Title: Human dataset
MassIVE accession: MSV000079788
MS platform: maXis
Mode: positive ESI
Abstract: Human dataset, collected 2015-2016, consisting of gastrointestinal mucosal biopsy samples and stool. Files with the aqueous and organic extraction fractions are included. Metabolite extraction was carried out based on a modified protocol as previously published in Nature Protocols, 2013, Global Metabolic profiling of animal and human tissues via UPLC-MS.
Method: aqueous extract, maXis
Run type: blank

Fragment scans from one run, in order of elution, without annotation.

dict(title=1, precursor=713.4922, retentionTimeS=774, mzs=np.array([102.070, 106.013, 133.085, 141.159, 141.175, 147.101, 166.093, 171.176, 177.973, 186.126, 199.174, 199.204, 201.109, 241.113, 277.201, 291.217, 315.739, 328.878, 422.799, 433.241, 479.178, 530.332, 547.350, 658.449, 659.097, 711.505, 711.991, 713.491]), intensities=np.array([208, 156, 262, 276, 149, 221, 291, 163, 151, 149, 158, 264, 165, 154, 176, 172, 172, 151, 167, 183, 158, 156, 172, 206, 158, 260, 192, 999]))

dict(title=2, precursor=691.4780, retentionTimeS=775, mzs=np.array([94.067, 102.068, 117.091, 133.087, 151.081, 155.903, 159.078, 175.034, 177.111, 179.121, 184.886, 185.008, 191.103, 245.208, 254.102, 257.188, 301.213, 307.748, 316.220, 323.236, 330.890, 386.220, 426.724, 435.208, 496.812, 505.301, 689.550, 691.482]), intensities=np.array([233, 321, 543, 237, 241, 233, 262, 230, 405, 288, 321, 241, 230, 281, 277, 299, 237, 266, 237, 292, 259, 262, 266, 248, 233, 233, 270, 999]))

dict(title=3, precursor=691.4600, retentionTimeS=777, mzs=np.array([128.948, 141.159, 149.115, 155.101, 157.097, 165.093, 170.962, 199.089, 199.200, 221.159, 228.094, 235.170, 240.143, 255.102, 257.239, 273.230, 287.174, 309.210, 347.809, 372.234, 481.210, 563.371, 619.405, 644.080, 653.350, 687.778, 688.425, 691.462]), intensities=np.array([93, 179, 119, 99, 108, 102, 89, 89, 130, 111, 106, 90, 92, 90, 135, 165, 109, 108, 92, 99, 98, 95, 93, 92, 95, 93, 96, 999]))

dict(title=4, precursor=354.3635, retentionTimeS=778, mzs=np.array([95.082, 102.096, 111.077, 115.960, 123.045, 130.122, 132.993, 137.128, 148.083, 158.156, 158.960, 181.214, 184.888, 187.108, 208.983, 213.116, 230.128, 231.112, 250.051, 269.168, 283.993, 284.288, 285.294, 288.294, 299.794, 340.787, 352.366, 354.364]), intensities=np.array([58, 87, 94, 56, 74, 82, 71, 81, 63, 95, 62, 68, 87, 78, 67, 62, 63, 63, 55, 55, 91, 476, 99, 56, 72, 87, 68, 999]))

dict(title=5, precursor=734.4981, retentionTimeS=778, mzs=np.array([117.092, 124.077, 133.080, 155.092, 169.086, 172.097, 177.106, 187.108, 199.089, 199.201, 216.118, 222.162, 242.843, 272.197, 273.168, 286.202, 350.264, 366.211, 370.216, 374.270, 381.220, 409.245, 577.366, 581.979, 664.412, 732.114, 732.582, 734.495]), intensities=np.array([218, 231, 228, 218, 260, 225, 342, 218, 309, 296, 234, 241, 221, 231, 225, 234, 221, 225, 247, 225, 234, 225, 218, 221, 390, 228, 250, 999]))

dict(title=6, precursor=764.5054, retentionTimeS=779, mzs=np.array([101.072, 141.163, 166.083, 174.046, 177.104, 184.883, 199.201, 265.182, 285.805, 296.989, 343.205, 387.228, 475.754, 496.376, 498.793, 503.333, 523.290, 547.351, 574.370, 608.001, 640.775, 641.424, 698.385, 707.809, 717.465, 762.170, 762.801, 764.506]), intensities=np.array([150, 155, 155, 150, 195, 220, 148, 157, 162, 159, 153, 198, 164, 155, 150, 162, 171, 148, 186, 150, 153, 155, 146, 168, 245, 148, 166, 999]))

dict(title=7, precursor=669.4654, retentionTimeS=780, mzs=np.array([117.095, 133.085, 151.084, 155.099, 167.807, 179.118, 197.794, 199.124, 228.168, 237.179, 239.142, 284.821, 309.228, 347.165, 373.238, 401.239, 417.259, 503.730, 523.884, 613.895, 622.034, 624.724, 625.404, 649.104, 667.426, 667.461, 667.790, 669.466]), intensities=np.array([322, 138, 112, 117, 119, 124, 143, 111, 111, 128, 140, 138, 126, 112, 136, 124, 114, 141, 141, 136, 407, 128, 112, 126, 187, 116, 444, 999]))

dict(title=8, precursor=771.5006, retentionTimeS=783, mzs=np.array([117.084, 133.078, 145.118, 165.090, 171.167, 199.195, 203.091, 243.139, 249.155, 306.196, 309.184, 315.183, 317.181, 322.227, 331.189, 345.220, 369.265, 438.244, 463.242, 519.047, 657.409, 694.045, 726.148, 735.482, 737.460, 737.996, 769.516, 771.500]), intensities=np.array([207, 324, 153, 143, 228, 149, 153, 158, 141, 166, 158, 151, 151, 151, 190, 147, 151, 138, 153, 143, 147, 183, 160, 141, 179, 158, 179, 999]))

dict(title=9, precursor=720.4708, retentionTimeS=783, mzs=np.array([133.084, 141.163, 144.067, 161.111, 168.104, 177.104, 178.983, 184.885, 186.119, 199.091, 199.202, 243.136, 243.226, 265.180, 291.246, 296.987, 359.188, 388.217, 403.259, 417.229, 485.235, 503.293, 643.896, 673.742, 714.449, 717.516, 718.119, 720.472]), intensities=np.array([351, 151, 122, 184, 133, 241, 119, 138, 121, 133, 114, 114, 130, 114, 111, 116, 141, 105, 110, 175, 103, 133, 113, 124, 116, 111, 202, 999]))

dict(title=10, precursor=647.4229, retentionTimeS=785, mzs=np.array([87.042, 115.086, 133.077, 144.071, 164.088, 199.120, 199.197, 210.102, 228.168, 264.190, 308.216, 317.184, 324.203, 345.238, 361.306, 371.729, 386.228, 445.263, 484.342, 491.261, 526.819, 532.364, 601.893, 605.047, 644.460, 644.743, 645.078, 647.427]), intensities=np.array([145, 161, 228, 161, 167, 137, 218, 130, 133, 137, 141, 210, 137, 141, 133, 135, 153, 137, 145, 269, 141, 135, 137, 153, 151, 137, 151, 999]))

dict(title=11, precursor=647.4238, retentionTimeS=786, mzs=np.array([125.126, 127.984, 133.079, 145.122, 147.095, 166.083, 173.086, 175.053, 188.090, 199.084, 239.123, 242.095, 242.839, 282.295, 311.168, 338.220, 346.720, 366.135, 371.219, 374.212, 417.226, 447.290, 451.280, 485.343, 526.850, 629.905, 644.386, 647.424]), intensities=np.array([205, 178, 148, 125, 196, 143, 123, 125, 130, 128, 155, 128, 121, 123, 139, 125, 123, 143, 159, 143, 134, 144, 148, 130, 128, 125, 214, 999]))

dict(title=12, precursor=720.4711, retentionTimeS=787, mzs=np.array([117.088, 120.972, 124.074, 133.079, 141.156, 146.089, 151.077, 166.090, 197.107, 199.196, 204.081, 221.138, 229.224, 231.126, 269.239, 279.229, 372.684, 411.243, 438.271, 441.283, 618.455, 643.438, 676.777, 716.457, 717.127, 717.437, 718.109, 720.473]), intensities=np.array([101, 101, 184, 141, 170, 119, 172, 103, 93, 207, 92, 116, 111, 93, 93, 101, 93, 96, 93, 146, 101, 112, 105, 142, 93, 158, 105, 999]))

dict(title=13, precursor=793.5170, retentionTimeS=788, mzs=np.array([113.141, 124.077, 141.161, 142.161, 189.125, 213.126, 216.117, 223.131, 227.076, 228.163, 238.132, 251.044, 282.844, 284.808, 303.178, 471.062, 552.913, 573.384, 614.753, 649.979, 712.803, 742.458, 770.487, 775.832, 790.170, 790.881, 791.826, 793.514]), intensities=np.array([123, 111, 113, 187, 109, 113, 127, 108, 121, 146, 113, 123, 116, 153, 121, 114, 127, 109, 121, 121, 109, 109, 113, 118, 137, 114, 109, 999]))

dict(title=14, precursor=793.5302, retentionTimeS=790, mzs=np.array([99.115, 133.081, 144.069, 151.088, 173.096, 185.180, 228.165, 254.155, 271.218, 337.238, 339.860, 366.273, 373.257, 387.235, 387.801, 404.272, 445.273, 462.299, 510.983, 699.465, 740.807, 757.509, 758.516, 790.528, 791.350, 791.465, 791.521, 793.531]), intensities=np.array([106, 109, 112, 112, 108, 104, 125, 139, 114, 109, 125, 114, 111, 171, 117, 109, 116, 116, 117, 112, 117, 153, 111, 106, 132, 122, 137, 999]))

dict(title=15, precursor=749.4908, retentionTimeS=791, mzs=np.array([110.990, 117.092, 133.088, 141.158, 146.089, 151.080, 166.087, 177.103, 178.109, 199.197, 202.111, 211.068, 229.144, 357.210, 419.210, 459.280, 511.371, 621.393, 645.667, 663.410, 675.362, 701.779, 741.406, 746.124, 746.461, 746.800, 747.140, 749.492]), intensities=np.array([129, 125, 119, 164, 121, 124, 119, 276, 121, 201, 130, 117, 116, 139, 125, 142, 117, 139, 114, 117, 177, 124, 127, 125, 400, 188, 121, 999]))

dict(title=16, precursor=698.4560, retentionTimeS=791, mzs=np.array([133.076, 134.073, 141.161, 158.965, 161.114, 187.114, 199.081, 210.115, 217.032, 223.086, 228.158, 229.202, 265.170, 301.218, 308.721, 362.944, 400.236, 403.216, 411.270, 422.263, 441.299, 444.361, 510.329, 649.365, 696.440, 696.501, 696.773, 698.457]), intensities=np.array([114, 81, 92, 82, 71, 71, 96, 76, 72, 73, 137, 109, 89, 72, 80, 82, 72, 100, 76, 88, 99, 85, 87, 81, 73, 99, 75, 999]))

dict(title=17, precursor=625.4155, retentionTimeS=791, mzs=np.array([351.946, 393.953, 415.952, 477.969, 539.982, 540.988, 557.994, 622.003, 623.007, 625.413]), intensities=np.array([42, 47, 41, 68, 113, 56, 54, 999, 412, 71]))

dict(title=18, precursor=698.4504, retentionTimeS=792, mzs=np.array([87.054, 133.080, 173.085, 177.103, 179.133, 188.104, 196.068, 199.195, 209.118, 213.132, 223.116, 234.127, 243.222, 279.192, 284.897, 301.208, 301.253, 301.695, 323.187, 432.313, 583.329, 613.371, 639.413, 654.403, 677.087, 689.338, 696.430, 698.449]), intensities=np.array([99, 181, 187, 135, 92, 110, 92, 193, 92, 92, 103, 105, 123, 110, 111, 91, 115, 93, 95, 103, 111, 95, 111, 95, 108, 127, 142, 999]))

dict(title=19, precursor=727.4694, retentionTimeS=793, mzs=np.array([101.055, 111.071, 117.084, 132.103, 133.081, 141.156, 144.067, 177.105, 220.160, 223.110, 241.140, 284.796, 317.169, 331.191, 355.724, 419.209, 459.274, 467.933, 489.292, 512.369, 532.299, 536.944, 683.089, 685.406, 686.411, 698.444, 720.788, 727.470]), intensities=np.array([106, 124, 147, 102, 101, 98, 131, 189, 102, 96, 99, 99, 141, 168, 109, 134, 106, 123, 106, 135, 98, 112, 155, 112, 129, 131, 147, 999]))

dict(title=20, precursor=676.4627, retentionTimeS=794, mzs=np.array([102.066, 103.079, 117.088, 124.086, 133.089, 140.080, 141.158, 144.076, 158.091, 175.128, 177.111, 191.133, 199.088, 205.144, 221.136, 229.114, 229.223, 245.155, 330.227, 337.239, 389.274, 426.155, 506.371, 548.849, 549.300, 619.083, 673.797, 676.463]), intensities=np.array([106, 175, 138, 119, 141, 107, 132, 112, 206, 141, 320, 120, 104, 103, 169, 119, 120, 204, 160, 129, 101, 129, 107, 101, 104, 113, 115, 999]))

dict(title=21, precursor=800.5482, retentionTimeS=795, mzs=np.array([124.086, 141.158, 147.102, 152.841, 157.164, 164.092, 165.102, 175.133, 191.123, 199.207, 201.208, 203.090, 213.103, 219.155, 228.179, 229.206, 272.189, 279.195, 319.810, 359.900, 389.246, 403.334, 441.277, 456.251, 469.366, 477.254, 746.789, 800.544]), intensities=np.array([104, 169, 110, 114, 120, 107, 120, 119, 112, 114, 104, 112, 149, 106, 122, 117, 106, 119, 114, 106, 112, 107, 107, 140, 115, 130, 106, 999]))

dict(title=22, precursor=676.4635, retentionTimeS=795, mzs=np.array([129.089, 133.086, 141.163, 177.115, 199.088, 210.124, 229.218, 233.175, 240.225, 242.845, 257.241, 279.173, 322.243, 333.203, 336.207, 407.257, 428.293, 488.906, 562.379, 621.405, 624.760, 647.930, 653.422, 654.752, 664.419, 671.481, 674.455, 676.465]), intensities=np.array([134, 133, 127, 112, 127, 91, 96, 100, 138, 106, 96, 90, 108, 93, 101, 92, 101, 90, 90, 147, 97, 90, 92, 92, 95, 114, 115, 999]))

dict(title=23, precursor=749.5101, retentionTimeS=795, mzs=np.array([127.992, 141.163, 144.987, 147.099, 158.103, 175.126, 177.108, 191.125, 208.138, 215.130, 233.166, 243.167, 257.191, 261.198, 265.181, 282.180, 337.243, 342.763, 387.959, 521.854, 582.027, 632.434, 707.213, 746.823, 747.159, 747.553, 747.844, 749.510]), intensities=np.array([95, 132, 104, 82, 109, 99, 259, 112, 81, 79, 96, 80, 99, 82, 93, 82, 79, 101, 82, 81, 83, 88, 86, 136, 86, 80, 123, 999]))

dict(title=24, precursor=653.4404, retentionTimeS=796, mzs=np.array([117.090, 133.084, 158.961, 163.055, 177.110, 180.096, 227.187, 228.166, 243.230, 257.244, 279.193, 302.204, 308.721, 403.215, 417.258, 422.275, 438.789, 453.365, 513.311, 533.608, 551.853, 609.398, 644.782, 645.974, 650.530]), intensities=np.array([313, 539, 506, 330, 999, 318, 276, 334, 502, 518, 539, 288, 284, 326, 322, 276, 330, 318, 284, 301, 288, 318, 280, 284, 288]))

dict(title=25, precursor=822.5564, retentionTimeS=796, mzs=np.array([102.066, 117.113, 122.029, 124.078, 133.085, 141.162, 158.088, 177.114, 188.098, 199.203, 219.034, 235.177, 235.791, 279.198, 279.701, 286.213, 331.203, 368.252, 403.226, 441.308, 445.273, 447.320, 460.307, 708.445, 708.937, 743.019, 787.523, 822.561]), intensities=np.array([190, 130, 112, 120, 140, 211, 134, 139, 201, 140, 129, 120, 114, 155, 119, 115, 180, 134, 120, 115, 119, 145, 119, 124, 122, 153, 170, 999]))

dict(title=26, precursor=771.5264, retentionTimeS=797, mzs=np.array([100.082, 141.161, 144.077, 195.103, 199.088, 205.047, 206.150, 215.054, 221.135, 221.210, 233.169, 239.062, 257.244, 265.184, 279.206, 331.196, 349.203, 378.747, 431.249, 489.662, 494.203, 592.354, 705.976, 713.049, 722.497, 725.819, 743.425, 771.522]), intensities=np.array([125, 141, 162, 124, 143, 120, 143, 118, 157, 124, 219, 122, 175, 122, 120, 194, 136, 127, 169, 184, 138, 136, 159, 122, 122, 131, 125, 999]))

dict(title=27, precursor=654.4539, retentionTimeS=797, mzs=np.array([103.073, 141.160, 157.098, 173.099, 191.124, 199.091, 211.099, 213.105, 219.146, 241.098, 257.247, 279.202, 294.201, 315.285, 371.227, 373.217, 468.287, 491.287, 531.845, 601.426, 634.402, 652.768, 654.451]), intensities=np.array([111, 129, 86, 151, 113, 216, 90, 87, 98, 87, 138, 90, 100, 128, 106, 104, 86, 107, 90, 88, 97, 216, 999]))

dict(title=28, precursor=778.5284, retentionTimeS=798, mzs=np.array([101.057, 115.076, 133.086, 141.160, 144.074, 158.093, 166.087, 184.885, 186.995, 233.177, 278.184, 287.197, 308.721, 357.213, 359.757, 372.713, 389.248, 432.284, 550.331, 605.537, 722.457, 743.485, 750.836, 771.533, 775.520, 775.579, 775.848, 778.530]), intensities=np.array([83, 90, 124, 135, 86, 91, 105, 124, 89, 148, 85, 89, 96, 150, 83, 90, 96, 88, 88, 86, 124, 94, 105, 93, 154, 135, 161, 999]))

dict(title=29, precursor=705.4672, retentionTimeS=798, mzs=np.array([103.075, 117.086, 119.084, 141.156, 146.087, 147.095, 164.086, 187.100, 193.024, 199.087, 233.172, 380.268, 476.280, 495.246, 496.316, 551.300, 552.309, 648.411, 663.411, 702.112, 702.449, 702.536, 702.768, 703.030, 703.097, 703.400, 703.431, 705.467]), intensities=np.array([120, 172, 83, 131, 97, 117, 96, 86, 88, 100, 143, 97, 86, 240, 87, 149, 108, 140, 103, 155, 207, 170, 251, 97, 262, 148, 106, 999]))

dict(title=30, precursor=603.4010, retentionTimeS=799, mzs=np.array([97.062, 133.080, 147.095, 162.902, 168.102, 182.071, 217.065, 229.203, 269.243, 283.259, 323.303, 364.720, 367.233, 373.204, 378.259, 391.266, 396.825, 417.240, 505.315, 525.329, 576.355, 600.029, 600.715, 601.366, 603.406]), intensities=np.array([111, 308, 148, 187, 113, 121, 116, 261, 111, 118, 158, 118, 130, 114, 138, 155, 119, 187, 126, 118, 119, 118, 123, 182, 999]))

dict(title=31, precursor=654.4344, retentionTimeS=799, mzs=np.array([133.084, 185.180, 188.093, 199.085, 199.198, 211.106, 228.162, 243.231, 279.189, 280.183, 281.152, 305.864, 342.718, 345.760, 438.800, 459.290, 495.284, 543.383, 568.361, 575.353, 612.367, 618.420, 634.431, 651.526, 652.488, 652.550, 654.440]), intensities=np.array([256, 142, 144, 186, 204, 150, 150, 140, 138, 136, 132, 140, 154, 136, 154, 150, 148, 144, 212, 136, 132, 170, 134, 210, 302, 160, 999]))

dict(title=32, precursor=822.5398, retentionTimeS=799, mzs=np.array([103.071, 115.071, 141.158, 155.089, 162.045, 166.085, 171.164, 175.125, 177.104, 226.143, 233.162, 235.156, 236.158, 257.183, 257.242, 265.188, 272.186, 301.209, 495.307, 522.955, 537.731, 554.818, 643.440, 764.844, 765.829, 776.471, 819.589, 822.545]), intensities=np.array([193, 117, 236, 136, 138, 151, 156, 193, 243, 113, 115, 168, 142, 122, 191, 147, 133, 119, 136, 113, 120, 131, 129, 119, 161, 122, 115, 999]))

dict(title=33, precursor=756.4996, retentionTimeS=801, mzs=np.array([111.133, 117.085, 133.079, 144.068, 166.082, 175.125, 177.104, 181.125, 233.163, 243.224, 257.238, 284.799, 351.256, 359.247, 375.214, 387.211, 391.473, 417.224, 431.245, 459.268, 511.305, 599.409, 647.388, 711.774, 754.540, 754.755, 754.804, 756.495]), intensities=np.array([110, 120, 94, 109, 155, 210, 116, 98, 120, 95, 120, 106, 102, 99, 144, 111, 99, 98, 118, 147, 109, 97, 113, 105, 119, 95, 145, 999]))

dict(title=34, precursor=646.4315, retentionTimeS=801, mzs=np.array([117.085, 141.155, 235.172, 239.138, 243.220, 251.145, 269.252, 272.189, 309.164, 317.187, 331.190, 332.205, 357.149, 409.258, 458.297, 509.832, 548.323, 581.361, 600.066, 610.392, 624.053, 625.658, 643.417, 643.472, 643.737, 644.075, 644.406, 646.432]), intensities=np.array([149, 190, 142, 215, 192, 132, 140, 136, 138, 155, 182, 231, 145, 134, 145, 136, 134, 142, 145, 134, 151, 134, 132, 151, 751, 188, 444, 999]))

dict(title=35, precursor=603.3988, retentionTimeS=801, mzs=np.array([102.060, 125.077, 133.081, 141.158, 151.078, 171.092, 174.064, 185.087, 201.101, 203.085, 264.857, 283.182, 319.233, 347.203, 360.182, 392.193, 401.240, 431.236, 453.239, 487.230, 506.315, 530.334, 566.404, 573.822, 600.031, 600.427, 600.709, 603.400]), intensities=np.array([177, 151, 318, 179, 141, 137, 143, 172, 133, 166, 177, 137, 162, 141, 162, 137, 154, 143, 154, 141, 219, 135, 143, 147, 135, 254, 135, 999]))

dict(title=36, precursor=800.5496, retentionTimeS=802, mzs=np.array([101.060, 117.090, 131.088, 141.161, 145.087, 161.122, 175.125, 177.111, 215.195, 220.143, 229.218, 243.150, 272.191, 285.823, 291.202, 294.703, 315.886, 337.958, 374.699, 396.782, 403.249, 410.278, 746.173, 780.495, 797.554, 798.569, 799.048, 800.551]), intensities=np.array([67, 121, 81, 91, 69, 74, 85, 130, 107, 81, 75, 68, 66, 90, 77, 72, 83, 78, 73, 71, 104, 68, 75, 72, 78, 193, 92, 999]))

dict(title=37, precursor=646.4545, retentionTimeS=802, mzs=np.array([115.081, 117.090, 124.074, 133.086, 141.161, 177.106, 191.124, 205.772, 233.173, 308.664, 309.094, 332.223, 389.248, 417.236, 453.349, 494.331, 504.315, 613.460, 628.740, 643.172, 643.427, 643.507, 643.761, 644.019, 644.093, 644.498, 644.758, 646.454]), intensities=np.array([180, 225, 195, 756, 270, 180, 288, 255, 233, 178, 183, 185, 195, 230, 188, 183, 240, 203, 193, 250, 388, 190, 265, 260, 438, 180, 248, 999]))

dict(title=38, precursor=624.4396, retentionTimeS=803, mzs=np.array([455.983, 477.987, 540.003, 558.012, 622.026]), intensities=np.array([43, 66, 132, 41, 999]))

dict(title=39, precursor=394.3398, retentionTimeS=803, mzs=np.array([109.102, 115.962, 127.982, 134.094, 137.136, 149.019, 156.993, 158.990, 167.043, 168.036, 172.983, 176.980, 181.047, 184.984, 185.012, 189.002, 195.067, 211.090, 231.174, 251.832, 270.107, 273.173, 280.113, 284.297, 322.245, 323.253, 324.265, 394.340]), intensities=np.array([20, 29, 20, 140, 20, 21, 22, 25, 23, 19, 28, 21, 19, 21, 34, 37, 19, 20, 21, 21, 20, 20, 20, 21, 51, 38, 22, 999]))

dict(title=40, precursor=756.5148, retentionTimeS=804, mzs=np.array([129.087, 133.083, 141.161, 148.106, 168.106, 170.109, 177.106, 199.088, 213.103, 227.122, 257.191, 257.243, 308.256, 315.233, 321.183, 323.260, 389.255, 445.268, 473.295, 506.332, 520.293, 559.370, 599.374, 702.119, 706.471, 712.429, 735.812, 756.517]), intensities=np.array([103, 141, 107, 78, 78, 79, 91, 132, 123, 91, 75, 85, 77, 77, 91, 76, 113, 101, 115, 84, 86, 115, 86, 140, 81, 77, 81, 999]))

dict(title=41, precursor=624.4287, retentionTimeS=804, mzs=np.array([393.964, 477.980, 539.998, 558.007, 622.020, 624.435]), intensities=np.array([44, 62, 173, 58, 999, 51]))

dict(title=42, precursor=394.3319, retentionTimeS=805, mzs=np.array([134.091, 135.093, 170.986, 174.982, 185.001, 185.039, 188.998, 322.240, 323.248, 324.252, 394.332]), intensities=np.array([151, 16, 6, 6, 6, 6, 7, 25, 35, 11, 999]))

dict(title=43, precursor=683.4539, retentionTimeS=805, mzs=np.array([115.073, 117.087, 141.160, 144.070, 155.099, 175.124, 177.102, 177.132, 199.090, 199.196, 227.134, 308.215, 355.055, 373.204, 374.210, 401.235, 431.244, 467.782, 511.367, 515.310, 519.306, 639.091, 653.909, 659.339, 680.362, 680.465, 681.548, 683.455]), intensities=np.array([95, 91, 84, 81, 81, 95, 134, 115, 114, 114, 87, 79, 94, 81, 95, 81, 127, 125, 98, 84, 102, 80, 91, 82, 79, 94, 101, 999]))

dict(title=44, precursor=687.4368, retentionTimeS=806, mzs=np.array([133.079, 141.158, 165.072, 190.890, 199.089, 243.118, 297.152, 317.180, 323.228, 330.729, 356.045, 440.279, 453.363, 459.282, 583.861, 589.393, 641.052, 643.726, 679.430, 683.219, 683.437, 683.955, 684.453, 684.953, 685.409, 687.435]), intensities=np.array([226, 380, 146, 239, 210, 162, 186, 152, 160, 263, 148, 160, 150, 148, 148, 182, 150, 144, 231, 164, 206, 388, 311, 346, 860, 999]))

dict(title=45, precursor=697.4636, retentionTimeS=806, mzs=np.array([102.064, 133.077, 141.159, 185.181, 188.096, 205.135, 228.162, 264.182, 279.699, 284.799, 316.710, 330.226, 331.192, 395.290, 450.291, 453.339, 501.323, 505.350, 517.345, 525.298, 557.298, 633.070, 670.677, 678.109, 694.611, 694.954, 695.457, 697.468]), intensities=np.array([170, 243, 226, 187, 160, 183, 164, 268, 164, 177, 164, 166, 166, 230, 194, 187, 164, 179, 175, 181, 166, 168, 175, 173, 187, 187, 236, 999]))

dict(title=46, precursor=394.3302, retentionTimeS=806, mzs=np.array([134.091, 135.094, 322.238, 323.247, 324.249, 394.330]), intensities=np.array([177, 14, 36, 39, 8, 999]))

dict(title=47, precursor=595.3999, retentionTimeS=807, mzs=np.array([103.076, 133.080, 151.080, 177.100, 195.103, 199.084, 222.937, 228.158, 252.870, 256.108, 264.193, 280.252, 296.288, 360.177, 363.190, 367.201, 367.239, 373.264, 387.217, 423.267, 570.668, 580.176, 592.633, 593.482, 595.404]), intensities=np.array([82, 119, 86, 70, 91, 102, 71, 74, 110, 73, 77, 72, 86, 82, 78, 82, 70, 73, 76, 78, 77, 74, 76, 115, 999]))

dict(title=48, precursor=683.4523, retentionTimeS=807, mzs=np.array([133.081, 141.156, 144.068, 161.109, 188.093, 199.084, 213.103, 229.219, 237.154, 243.219, 279.188, 299.165, 301.712, 315.013, 352.231, 361.213, 430.268, 445.251, 522.348, 614.382, 639.397, 658.406, 676.447, 680.430, 680.786, 681.430, 681.529, 683.452]), intensities=np.array([146, 108, 102, 126, 87, 86, 107, 74, 122, 95, 73, 83, 76, 74, 94, 89, 95, 97, 98, 89, 77, 76, 80, 89, 78, 123, 83, 999]))

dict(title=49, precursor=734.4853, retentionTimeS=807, mzs=np.array([103.072, 117.087, 124.073, 131.067, 157.150, 166.082, 177.110, 199.195, 200.086, 204.069, 257.237, 317.181, 323.251, 345.216, 345.275, 371.219, 551.734, 607.866, 621.385, 688.412, 730.803, 731.131, 731.462, 731.797, 732.108, 732.452, 732.817, 734.483]), intensities=np.array([60, 98, 60, 60, 80, 147, 62, 83, 63, 63, 116, 63, 66, 86, 62, 63, 62, 62, 62, 63, 68, 177, 177, 77, 159, 146, 72, 999]))

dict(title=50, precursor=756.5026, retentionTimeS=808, mzs=np.array([99.074, 103.074, 108.085, 117.088, 124.082, 133.082, 141.157, 173.119, 177.104, 228.791, 241.130, 255.058, 264.706, 331.193, 373.263, 473.295, 495.273, 580.313, 671.479, 677.400, 677.446, 703.137, 712.133, 731.412, 735.833, 737.129, 737.478, 756.504]), intensities=np.array([59, 63, 57, 108, 51, 154, 112, 55, 89, 66, 61, 55, 57, 74, 55, 50, 52, 52, 51, 54, 73, 57, 77, 50, 50, 55, 63, 999]))

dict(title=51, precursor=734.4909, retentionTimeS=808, mzs=np.array([117.085, 133.081, 141.160, 144.071, 177.104, 199.090, 199.195, 229.209, 232.119, 250.174, 281.844, 282.168, 301.267, 315.171, 315.217, 315.277, 332.229, 339.888, 511.380, 577.341, 677.419, 730.809, 731.143, 731.469, 731.807, 732.140, 732.468, 734.492]), intensities=np.array([112, 99, 105, 76, 120, 74, 115, 91, 72, 123, 89, 74, 91, 96, 87, 122, 73, 72, 83, 76, 84, 196, 183, 194, 239, 257, 109, 999]))
